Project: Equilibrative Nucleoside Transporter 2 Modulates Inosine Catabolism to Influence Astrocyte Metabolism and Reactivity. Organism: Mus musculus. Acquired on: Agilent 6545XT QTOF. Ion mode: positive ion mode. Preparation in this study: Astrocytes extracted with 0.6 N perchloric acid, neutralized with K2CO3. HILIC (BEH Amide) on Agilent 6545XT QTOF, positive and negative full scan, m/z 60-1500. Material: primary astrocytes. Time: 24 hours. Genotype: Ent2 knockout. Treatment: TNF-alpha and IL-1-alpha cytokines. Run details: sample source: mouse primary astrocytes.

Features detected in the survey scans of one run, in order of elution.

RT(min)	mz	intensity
0.47	251.982	3.0e2
0.47	483.414	3.0e2
0.50	139.051	4.6e2
0.51	95.060	3.7e2
0.51	79.054	2.8e2
0.52	82.065	3.0e2
0.53	124.076	5.2e2
0.57	140.002	3.6e2
0.57	96.080	2.8e2
0.58	70.066	2.9e2
0.59	97.065	6.4e2
0.60	306.857	2.4e2
0.62	195.138	3.5e2
0.63	183.102	2.3e2
0.64	127.075	3.6e2
0.66	78.956	3.1e2
0.66	83.998	2.9e2
0.67	112.076	3.5e2
0.69	118.123	3.8e2
0.71	251.982	2.7e2
0.71	211.134	2.4e2
0.72	140.002	3.7e2
0.72	139.051	3.4e2
0.72	101.060	3.3e2
0.73	169.133	3.0e2
0.74	217.104	2.8e2
0.76	118.122	2.8e2
0.77	425.362	3.6e2
0.78	126.022	3.8e2
0.79	124.076	6.1e2
0.79	169.086	3.4e2
0.81	637.304	1.0e3
0.81	659.286	6.9e2
0.81	113.060	4.3e2
0.81	444.379	1.0e3
0.81	669.329	9.2e2
0.81	628.193	7.1e2
0.81	112.076	3.5e2
0.82	463.129	1.5e3
0.82	548.300	1.4e3
0.82	502.315	1.2e3
0.82	554.175	1.1e3
0.82	297.082	1.1e3
0.82	485.289	1.1e3
0.82	437.193	8.3e2
0.82	445.119	5.9e2
0.82	167.055	4.8e2
0.82	207.032	4.7e2
0.83	107.086	5.5e2
0.84	135.081	1.5e3
0.84	281.138	1.2e3
0.85	485.964	1.2e3
0.85	719.928	1.1e3
0.85	725.920	9.1e2
0.85	957.888	9.0e2
0.85	372.976	7.9e2
0.85	489.958	7.8e2
0.85	838.908	7.3e2
0.85	253.996	7.3e2
0.85	840.905	7.1e2
0.85	606.941	6.3e2
0.85	142.122	3.9e2
0.85	953.892	3.7e2
0.85	1193.849	2.9e2
0.85	604.944	9.6e2
0.85	1074.870	7.5e2
0.85	955.891	7.4e2
0.85	1072.872	7.3e2
0.85	602.947	5.9e2
0.85	387.192	5.5e2
0.85	1191.852	3.4e2
0.85	836.910	3.3e2
0.86	251.999	9.7e2
0.86	842.901	3.8e2
0.87	142.035	5.6e2
0.88	959.885	5.4e2
0.90	1076.866	5.3e2
0.92	384.259	1.1e3
0.92	564.357	8.8e2
0.92	476.306	8.8e2
0.92	428.284	8.1e2
0.92	472.310	8.1e2
0.92	245.136	8.0e2
0.92	608.383	6.4e2
0.92	103.075	5.9e2
0.93	432.279	1.1e3
0.93	388.253	1.1e3
0.93	273.166	1.1e3
0.93	323.171	7.6e2
0.93	520.331	7.5e2
0.94	344.227	8.4e2
0.94	101.008	7.1e2
0.94	349.182	4.6e2
0.95	124.025	1.4e3
0.95	305.157	9.1e2
0.95	158.997	4.8e2
0.95	163.959	4.4e2
0.95	143.019	7.5e2
0.95	138.911	3.4e2
0.97	118.122	2.7e2
